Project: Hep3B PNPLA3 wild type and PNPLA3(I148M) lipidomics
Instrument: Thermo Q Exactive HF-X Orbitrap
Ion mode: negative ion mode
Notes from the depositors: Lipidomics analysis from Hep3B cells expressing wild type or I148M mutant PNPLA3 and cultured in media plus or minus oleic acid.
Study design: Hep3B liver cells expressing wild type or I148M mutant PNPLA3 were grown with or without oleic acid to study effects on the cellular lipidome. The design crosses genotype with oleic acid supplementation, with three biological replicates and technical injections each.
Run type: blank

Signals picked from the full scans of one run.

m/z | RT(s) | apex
304.9146 | 1307 | 2.2e4
678.5473 | 1307 | 3.6e4
779.7483 | 1307 | 3.5e4
765.7323 | 1307 | 2.4e4
453.9260 | 1307 | 2.3e4
686.5092 | 1308 | 3.7e4
521.4937 | 1308 | 3.6e4
507.4784 | 1308 | 3.6e4
801.8454 | 1308 | 3.1e4
816.6071 | 1309 | 3.1e4
485.4023 | 1309 | 3.1e4
215.0047 | 1310 | 3.7e4
825.6332 | 1310 | 3.5e4
472.4074 | 1311 | 3.0e4
229.1080 | 1311 | 2.9e4
229.0900 | 1311 | 2.8e4
229.1443 | 1311 | 2.4e4
401.9255 | 1312 | 3.7e4
795.7803 | 1312 | 3.5e4
239.1288 | 1312 | 3.4e4
687.4849 | 1312 | 3.3e4
658.4773 | 1312 | 2.9e4
201.9404 | 1312 | 2.6e4
787.8284 | 1312 | 2.6e4
525.4520 | 1312 | 2.5e4
741.5691 | 1313 | 3.8e4
352.9883 | 1313 | 2.4e4
215.0922 | 1313 | 2.1e4
204.0411 | 1314 | 3.4e4
359.0709 | 1314 | 3.4e4
226.9847 | 1314 | 3.3e4
250.9813 | 1314 | 3.2e4
509.4027 | 1314 | 2.9e4
212.9987 | 1314 | 2.8e4
469.9132 | 1314 | 2.5e4
1013.8783 | 1315 | 3.6e4
469.4261 | 1315 | 2.7e4
683.6026 | 1315 | 2.7e4
585.3432 | 1315 | 2.6e4
807.7798 | 1316 | 3.5e4
